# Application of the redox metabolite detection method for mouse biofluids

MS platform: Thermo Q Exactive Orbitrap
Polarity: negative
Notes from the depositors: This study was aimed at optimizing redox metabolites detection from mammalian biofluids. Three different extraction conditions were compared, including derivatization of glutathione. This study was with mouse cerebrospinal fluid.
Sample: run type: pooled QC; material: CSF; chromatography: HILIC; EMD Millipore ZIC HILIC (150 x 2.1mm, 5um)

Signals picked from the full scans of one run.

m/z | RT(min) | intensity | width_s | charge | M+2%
244.498 | 2.44 | 9.9e4 | 6 | - | -
309.102 | 2.44 | 8.7e4 | 3 | - | -
110.991 | 2.44 | 8.0e4 | 6 | - | -
197.013 | 2.44 | 7.8e4 | 8 | - | -
213.498 | 2.44 | 7.8e4 | 6 | - | -
241.036 | 2.44 | 7.6e4 | 6 | - | -
537.964 | 2.44 | 7.4e4 | 6 | - | -
149.994 | 2.44 | 7.3e4 | 11 | - | -
394.994 | 2.44 | 7.0e4 | 6 | - | -
187.025 | 2.44 | 6.7e4 | 9 | - | -
322.910 | 2.44 | 6.5e4 | 54 | - | -
178.010 | 2.44 | 6.5e4 | 6 | - | -
143.980 | 2.44 | 5.8e4 | 8 | - | -
185.119 | 2.44 | 5.3e4 | 194 | - | -
398.005 | 2.44 | 4.6e4 | 6 | - | -
226.036 | 2.44 | 4.2e4 | 8 | - | -
480.977 | 2.44 | 4.0e4 | 3 | - | -
274.058 | 2.44 | 3.9e4 | 5 | - | -
196.011 | 2.44 | 3.8e4 | 51 | - | -
490.883 | 2.46 | 1.4e5 | 6 | 1 | 18
518.053 | 2.46 | 8.6e4 | 3 | - | -
293.052 | 2.46 | 4.2e4 | 3 | - | -
165.067 | 2.46 | 5.0e5 | 6 | - | -
149.036 | 2.46 | 4.8e5 | 5 | - | -
237.052 | 2.46 | 4.3e5 | 5 | 1 | -
201.041 | 2.46 | 2.2e5 | 8 | - | -
107.062 | 2.46 | 1.9e5 | 8 | - | -
240.052 | 2.46 | 1.9e5 | 5 | 1 | -
259.034 | 2.46 | 1.8e5 | 5 | - | -
461.043 | 2.46 | 1.8e5 | 3 | 1 | -
229.024 | 2.46 | 1.2e5 | 5 | - | -
483.025 | 2.46 | 9.3e4 | 5 | 1 | -
151.052 | 2.46 | 8.9e4 | 6 | - | -
167.047 | 2.46 | 6.8e4 | 6 | - | -
122.025 | 2.46 | 6.7e4 | 33 | - | -
411.040 | 2.46 | 5.2e4 | 3 | - | -
105.046 | 2.46 | 5.0e4 | 5 | - | -
269.016 | 2.46 | 4.5e4 | 8 | - | -
213.965 | 2.46 | 4.3e4 | 8 | - | -
128.997 | 2.49 | 2.1e5 | 41 | - | -
178.979 | 2.49 | 5.5e4 | 8 | - | -
273.026 | 2.49 | 4.9e4 | 12 | - | -
224.987 | 2.49 | 4.1e4 | 9 | - | -
632.974 | 2.49 | 4.0e4 | 11 | - | -
334.989 | 2.49 | 3.9e4 | 8 | - | -
178.999 | 2.51 | 2.5e5 | 6 | - | -
149.000 | 2.51 | 1.6e5 | 6 | - | -
115.077 | 2.54 | 5.5e5 | 9 | - | -
147.021 | 2.54 | 5.4e5 | 5 | - | -
128.036 | 2.54 | 1.6e5 | 21 | - | -
190.976 | 2.54 | 5.8e4 | 8 | - | -
414.948 | 2.54 | 5.0e4 | 17 | - | -
111.000 | 2.54 | 4.4e4 | 14 | - | -
605.974 | 2.56 | 4.0e5 | 15 | 1 | -
178.984 | 2.56 | 1.4e5 | 14 | - | -
179.992 | 2.56 | 7.8e4 | 15 | - | -
410.963 | 2.56 | 3.8e4 | 17 | - | -
171.013 | 2.59 | 1.2e5 | 12 | - | -
291.995 | 2.59 | 4.8e4 | 11 | - | -
443.958 | 2.59 | 3.9e4 | 12 | - | -
403.966 | 2.61 | 1.1e5 | 12 | - | -
337.993 | 2.61 | 2.5e5 | 12 | - | -
170.996 | 2.61 | 2.3e5 | 21 | - | -
171.988 | 2.61 | 1.6e5 | 20 | - | -
149.001 | 2.61 | 8.7e4 | 8 | - | -
607.970 | 2.61 | 5.6e4 | 14 | 1 | -
292.988 | 2.61 | 4.4e4 | 9 | - | -
415.940 | 2.61 | 3.8e4 | 15 | - | -
290.992 | 2.64 | 3.8e5 | 12 | - | -
151.041 | 2.64 | 2.5e5 | 15 | 1 | -
183.996 | 2.64 | 2.2e5 | 14 | - | -
96.978 | 2.64 | 9.0e4 | 39 | - | -
306.021 | 2.64 | 7.5e4 | 13 | - | -
136.018 | 2.64 | 5.4e4 | 11 | - | -
627.958 | 2.64 | 5.1e4 | 12 | - | -
139.052 | 2.64 | 4.6e4 | 12 | - | -
170.002 | 2.66 | 4.1e5 | 6 | - | -
100.986 | 2.66 | 2.7e5 | 12 | - | -
172.000 | 2.66 | 1.6e5 | 6 | - | -
185.004 | 2.66 | 7.7e4 | 18 | - | -
183.985 | 2.66 | 5.2e4 | 20 | - | -
152.984 | 2.66 | 4.3e4 | 12 | - | -
275.043 | 2.68 | 3.4e5 | 14 | 1 | -
147.021 | 2.69 | 6.6e5 | 11 | - | -
135.972 | 2.69 | 5.9e5 | 17 | - | -
115.077 | 2.69 | 4.9e5 | 14 | - | -
413.945 | 2.69 | 3.3e5 | 18 | - | -
166.056 | 2.69 | 2.0e5 | 44 | - | -
337.983 | 2.69 | 1.2e5 | 15 | - | -
131.072 | 2.69 | 5.6e4 | 26 | - | -
138.021 | 2.72 | 6.0e5 | 15 | - | -
101.025 | 2.72 | 3.8e5 | 17 | - | -
122.003 | 2.72 | 2.5e5 | 23 | - | -
74.991 | 2.72 | 8.5e4 | 136 | - | -
204.915 | 2.72 | 4.9e4 | 42 | - | -
136.041 | 2.72 | 4.4e4 | 35 | - | -
149.001 | 2.74 | 4.3e5 | 9 | - | -
178.987 | 2.74 | 3.6e5 | 5 | - | -
100.986 | 2.74 | 2.6e5 | 9 | - | -
178.984 | 2.74 | 2.3e5 | 6 | - | -
